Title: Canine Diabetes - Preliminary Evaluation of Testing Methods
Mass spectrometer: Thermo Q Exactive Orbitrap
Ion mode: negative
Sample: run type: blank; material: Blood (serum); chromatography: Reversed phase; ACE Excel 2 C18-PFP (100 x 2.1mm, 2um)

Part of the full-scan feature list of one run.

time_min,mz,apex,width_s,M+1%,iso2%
4.70,88.9010,9.7e4,2,-,-
4.70,89.0097,2.3e5,24,-,-
4.70,89.0767,7.0e4,4,-,-
4.72,240.9105,9.8e4,293,-,-
4.73,88.9652,2.3e5,9,-,-
4.73,117.0192,3.3e4,2,-,-
4.79,88.9014,4.3e4,2,-,-
4.80,88.8992,1.1e5,1,-,-
4.80,100.9879,1.5e5,17,-,-
4.83,290.9482,5.4e4,234,-,-
4.85,224.9627,7.6e4,298,-,-
4.86,92.0066,1.5e5,8,-,-
4.88,88.8993,1.1e5,3,-,-
4.88,89.0767,9.0e4,4,-,-
4.88,117.0193,3.5e4,2,-,-
4.91,238.9315,3.1e4,6,-,-
4.92,134.9937,2.9e5,243,-,-
4.94,100.9879,1.6e5,11,-,-
4.94,530.8800,4.7e4,177,-,-
4.97,330.9233,5.6e4,141,-,-
4.99,89.0751,1.6e5,2,-,-
4.99,88.9014,9.1e4,4,-,-
5.00,88.8991,1.4e5,2,-,-
5.03,178.9577,9.0e4,343,-,-
5.03,418.9029,2.2e5,248,-,-
5.04,118.9873,7.7e4,281,-,-
5.06,89.0750,1.3e5,2,-,-
5.07,334.9210,1.4e5,242,-,-
5.07,88.9015,5.9e4,2,-,-
5.11,92.0066,1.6e5,18,-,-
5.11,176.9359,8.3e4,282,-,-
5.12,222.9358,1.1e5,246,-,-
5.15,89.0750,1.6e5,3,-,-
5.15,229.9634,3.6e4,2,-,-
5.16,88.8992,1.2e5,3,-,-
5.17,88.9015,6.9e4,5,-,-
5.19,89.0765,7.9e4,4,-,-
5.19,246.9704,6.2e4,238,-,-
5.19,246.9452,5.1e4,267,-,-
5.20,172.9405,2.7e5,300,-,-
5.20,440.8851,3.2e4,5,-,-
5.24,88.9652,2.3e5,5,-,-
5.24,150.9627,9.9e4,264,-,-
5.26,89.0750,1.8e5,3,-,-
5.26,88.9015,8.4e4,2,-,-
5.29,89.0770,8.3e4,2,-,-
5.31,316.9476,3.5e4,8,-,-
5.32,88.9015,1.2e5,2,-,-
5.32,152.9585,4.2e4,44,-,-
5.32,256.9005,3.6e4,3,-,-
5.33,256.9551,6.5e4,246,-,-
5.33,89.0760,1.8e5,1,-,-
5.34,89.0747,1.8e5,2,-,-
5.35,88.8991,1.7e5,3,-,-
5.35,203.9831,4.4e4,12,-,-
5.36,230.8986,3.1e4,3,-,-
5.39,100.9879,1.7e5,58,-,-
5.40,117.0192,3.1e4,2,-,-
5.42,89.0750,2.0e5,2,-,-
5.42,340.9372,4.6e4,39,-,-
5.43,180.9990,4.2e4,178,-,-
5.43,88.8992,1.7e5,2,-,-
5.43,89.0773,4.6e4,3,-,-
5.45,88.9656,2.3e5,5,-,-
5.48,144.9777,5.1e4,77,-,-
5.49,88.8989,1.3e5,3,-,-
5.50,89.0751,1.8e5,2,-,-
5.50,88.9014,9.0e4,2,-,-
5.51,162.9883,5.2e4,100,-,-
5.56,88.8993,1.2e5,2,-,-
5.56,88.9012,6.8e4,2,-,-
5.59,89.0751,1.4e5,1,-,-
5.60,88.8988,1.1e5,2,-,-
5.65,117.0192,3.3e4,2,-,-
5.66,88.8987,1.3e5,2,-,-
5.67,88.9651,2.3e5,10,-,-
5.67,89.0751,2.1e5,2,-,-
5.67,92.0066,1.8e5,29,-,-
5.67,88.9007,1.7e5,2,-,-
5.72,197.8079,3.6e4,8,-,-
5.73,89.0754,1.4e5,1,-,-
5.73,88.9007,9.5e4,1,-,-
5.76,92.0066,1.7e5,5,-,-
5.78,103.9988,3.7e4,5,-,-
5.81,189.9992,6.5e4,46,-,-
5.81,88.8989,1.2e5,2,-,-
5.82,89.0752,1.5e5,2,-,-
5.83,89.0768,8.3e4,2,-,-
5.86,88.9007,8.3e4,1,-,-
5.86,210.9721,5.2e4,4,-,-
5.87,132.9950,1.0e5,4,-,-
5.89,298.9166,2.0e5,9,-,-
5.90,299.9176,3.4e4,6,-,-
5.91,89.0748,1.2e5,1,-,-
5.91,127.9993,7.2e4,45,-,-
5.91,88.8992,1.2e5,2,-,-
5.92,115.9989,9.1e4,50,-,-
5.92,89.0768,5.5e4,3,-,-
5.94,184.9702,3.9e4,67,-,-
5.94,134.0095,3.1e4,28,-,-
